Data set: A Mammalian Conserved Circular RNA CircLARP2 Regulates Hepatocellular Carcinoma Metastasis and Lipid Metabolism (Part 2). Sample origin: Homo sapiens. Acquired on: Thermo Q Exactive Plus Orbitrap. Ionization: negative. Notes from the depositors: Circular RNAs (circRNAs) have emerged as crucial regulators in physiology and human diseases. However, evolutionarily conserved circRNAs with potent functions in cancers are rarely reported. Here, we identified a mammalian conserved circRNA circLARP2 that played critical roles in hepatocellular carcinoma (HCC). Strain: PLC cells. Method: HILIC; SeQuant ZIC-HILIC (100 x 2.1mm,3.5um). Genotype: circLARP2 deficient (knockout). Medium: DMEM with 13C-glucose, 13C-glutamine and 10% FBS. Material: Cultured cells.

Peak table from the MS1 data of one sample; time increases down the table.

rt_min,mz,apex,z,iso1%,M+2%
13.77,298.865,2.9e5,-,-,-
13.77,458.835,2.8e5,-,-,-
13.77,490.786,2.7e5,-,-,-
13.77,106.926,2.6e5,-,-,-
13.77,672.756,2.3e5,-,-,-
13.77,132.923,2.3e5,-,-,-
13.77,337.862,2.3e5,-,-,-
13.77,738.747,2.2e5,-,-,-
13.77,604.794,2.2e5,-,-,-
13.77,138.892,2.1e5,-,-,-
13.77,183.898,2.1e5,-,-,-
13.77,330.831,2.1e5,-,-,-
13.77,257.919,2.0e5,-,-,-
13.77,250.864,2.0e5,-,-,-
13.77,329.875,1.9e5,-,-,-
13.77,137.892,1.9e5,-,-,-
13.77,622.857,1.9e5,-,-,-
13.77,139.908,1.8e5,-,-,-
13.77,341.856,1.8e5,-,-,-
13.77,722.771,1.7e5,-,-,-
13.77,724.795,1.7e5,-,-,-
13.77,702.801,1.7e5,-,-,-
13.77,252.860,1.6e5,-,-,-
13.77,393.872,1.5e5,-,-,-
13.77,486.882,8.3e5,1,20,-
13.77,278.876,5.8e5,-,-,-
13.77,296.869,5.0e5,-,-,-
13.77,736.751,3.1e5,-,-,-
13.77,604.768,2.2e5,-,-,-
13.77,236.885,1.9e5,-,-,-
13.77,325.184,1.5e5,-,-,-
13.77,203.060,9.3e5,-,-,-
13.78,456.837,9.2e5,-,-,-
13.78,638.834,9.0e5,1,15,-
13.78,145.942,9.0e5,-,-,-
13.78,280.892,8.0e5,-,-,-
13.78,718.778,7.4e5,1,29,43
13.78,506.851,7.2e5,-,-,-
13.78,656.807,6.6e5,1,24,-
13.78,130.966,6.4e5,-,-,-
13.78,600.775,6.1e5,-,-,-
13.78,524.825,5.9e5,-,-,-
13.78,312.857,5.8e5,-,-,-
13.78,279.894,5.5e5,-,-,-
13.78,135.913,5.1e5,-,-,-
13.78,234.887,5.0e5,-,-,-
13.78,548.852,5.0e5,-,-,-
13.78,175.951,4.7e5,-,-,-
13.78,602.771,4.4e5,-,-,-
13.78,712.761,4.3e5,-,-,-
13.78,376.894,4.3e5,-,-,-
13.78,449.847,4.2e5,-,-,-
13.78,694.788,4.1e5,-,-,-
13.78,586.796,4.1e5,-,-,-
13.78,132.982,4.0e5,-,-,-
13.78,568.822,3.8e5,-,-,-
13.78,313.855,3.8e5,-,-,-
13.78,848.736,3.7e5,-,-,-
13.78,654.783,3.5e5,-,-,-
13.78,616.840,3.4e5,-,-,-
13.78,636.810,3.3e5,-,-,-
13.78,574.839,3.0e5,-,-,-
13.78,164.969,2.9e5,-,-,-
13.78,526.821,2.6e5,-,-,-
13.78,517.835,2.4e5,-,-,-
13.78,798.721,2.2e5,-,-,-
13.78,275.899,2.2e5,-,-,-
13.78,850.732,2.1e5,-,-,-
13.78,784.741,2.0e5,-,-,-
13.78,714.756,2.0e5,-,-,-
13.78,524.850,1.9e5,-,-,-
13.78,442.816,1.7e5,-,-,-
13.78,133.018,1.7e5,-,-,-
13.78,129.879,1.6e5,-,-,-
13.78,108.899,1.6e5,-,-,-
13.78,182.946,1.5e5,-,-,-
13.78,684.827,1.5e5,-,-,-
13.78,246.936,1.4e5,-,-,-
13.78,220.891,1.4e5,-,-,-
13.78,198.052,1.3e5,-,-,-
13.78,700.805,9.5e5,1,17,-
13.78,189.932,7.7e5,-,-,-
13.78,294.885,7.2e5,-,-,-
13.78,780.748,4.1e5,1,31,44
13.78,321.904,4.1e5,-,-,-
13.78,762.775,3.8e5,-,-,-
13.78,830.763,3.2e5,-,-,-
13.78,786.766,3.1e5,-,-,-
13.78,314.853,2.9e5,-,-,-
13.78,768.793,2.8e5,-,-,-
13.78,456.862,2.8e5,-,-,-
13.78,586.821,2.6e5,-,-,-
13.78,706.822,2.6e5,-,-,-
13.78,312.903,2.2e5,-,-,-
13.78,387.877,2.1e5,-,-,-
13.78,309.860,2.1e5,-,-,-
13.78,101.952,2.1e5,-,-,-
13.78,536.806,1.8e5,-,-,-
13.78,510.804,1.6e5,-,-,-
13.78,866.708,1.5e5,-,-,-
13.79,179.903,3.8e5,-,-,-
13.79,878.608,2.0e5,-,-,-
13.79,137.910,1.6e5,-,-,-
13.79,136.894,4.6e5,-,-,-
13.79,441.892,3.2e5,-,-,-
13.79,518.833,2.1e5,-,-,-
13.79,871.584,1.5e5,-,-,-
13.80,218.982,2.8e5,-,-,-
13.80,296.881,2.5e5,-,-,-
13.80,150.948,1.8e5,-,-,-
13.80,430.860,1.4e5,-,-,-
13.81,380.845,1.5e5,-,-,-
13.82,838.544,3.9e5,1,74,42
13.82,136.872,3.0e5,-,-,-
13.82,850.585,2.7e5,-,-,-
13.82,134.875,2.2e5,-,-,-
13.82,125.884,2.1e5,-,-,-
13.82,127.873,2.0e5,-,-,-
13.82,844.564,2.0e5,-,-,-
13.82,768.540,1.7e5,-,-,-
13.82,644.851,1.6e5,-,-,-
13.82,613.367,1.5e5,-,-,-
13.82,126.930,1.5e5,-,-,-
13.83,446.906,4.6e5,-,-,-
13.83,765.530,2.6e5,-,-,-
13.83,860.531,2.4e5,-,-,-
13.83,849.582,2.2e5,-,-,-
13.83,614.371,1.6e5,1,54,-
13.83,136.983,1.4e5,-,-,-
13.83,800.584,1.4e5,-,-,-
13.83,905.619,1.4e5,1,68,-
13.83,166.994,5.6e5,-,-,-
13.84,170.833,5.3e5,-,-,-
13.84,230.956,4.4e5,-,-,-
13.84,788.546,4.3e5,-,-,-
13.84,599.321,4.1e5,1,36,-
13.84,789.544,3.8e5,1,76,-
13.84,762.520,3.6e5,-,-,-
13.84,835.534,3.4e5,-,-,-
13.84,837.541,3.4e5,-,-,-
13.84,836.540,3.3e5,-,-,-
13.84,772.554,3.3e5,-,-,-
13.84,774.561,3.0e5,-,-,-
13.84,786.532,3.0e5,-,-,-
13.84,847.575,2.7e5,-,-,-
13.84,792.557,2.4e5,1,62,-
13.84,118.927,2.3e5,-,-,-
13.84,845.567,2.0e5,-,-,-
13.84,857.518,1.7e5,-,-,-
13.84,810.529,1.7e5,1,67,-
13.84,609.354,1.6e5,-,-,-
13.84,841.559,1.6e5,-,-,-
13.84,128.881,1.5e5,-,-,-
13.84,813.542,1.5e5,-,-,-
13.84,794.565,1.5e5,-,-,-
13.84,184.950,1.4e5,-,-,-
13.84,843.560,1.4e5,-,-,-
13.84,883.535,2.5e5,1,76,-
13.84,851.589,1.7e5,-,-,-
13.84,771.551,3.0e5,-,-,-
13.84,801.587,1.8e5,-,-,-
13.85,763.524,5.6e5,1,65,-
13.85,773.558,3.6e5,-,-,-
13.85,602.331,3.3e5,1,42,-
13.85,168.836,3.2e5,-,-,-
13.85,769.544,2.1e5,-,-,-
13.85,612.364,1.9e5,-,-,-
13.85,852.593,1.9e5,-,-,-
13.85,604.337,1.8e5,-,-,-
13.85,601.327,1.7e5,-,-,-
13.85,735.493,1.6e5,-,-,-
13.85,464.878,1.5e5,-,-,-
13.85,362.874,1.4e5,-,-,-
13.85,812.541,1.4e5,-,-,-
13.85,259.934,2.8e5,-,-,-
13.86,760.514,6.0e5,1,71,-
13.86,128.878,4.1e5,-,-,-
13.86,775.564,3.8e5,1,75,68
13.86,766.535,3.1e5,1,70,-
13.86,791.554,2.9e5,-,-,-
13.86,834.530,2.7e5,-,-,-
13.86,770.547,2.5e5,-,-,-
13.86,787.534,2.1e5,-,-,-
13.86,611.360,1.9e5,-,-,-
13.86,522.284,1.7e5,-,-,-
13.86,616.377,1.6e5,-,-,-
13.86,610.357,1.6e5,-,-,-
13.86,799.582,1.5e5,-,-,-
13.86,802.591,1.4e5,-,-,-
13.86,126.881,6.1e5,-,-,-
13.86,170.871,2.3e5,-,-,-
13.86,386.862,2.1e5,-,-,-
13.86,266.031,2.0e5,-,-,-
13.86,209.919,1.7e5,-,-,-
13.87,316.948,6.3e5,-,-,-
13.87,232.915,4.4e5,-,-,-
13.87,384.935,3.2e5,-,-,-
13.87,300.902,2.9e5,-,-,-
13.87,514.893,2.9e5,-,-,-
13.87,102.957,2.6e5,-,-,-
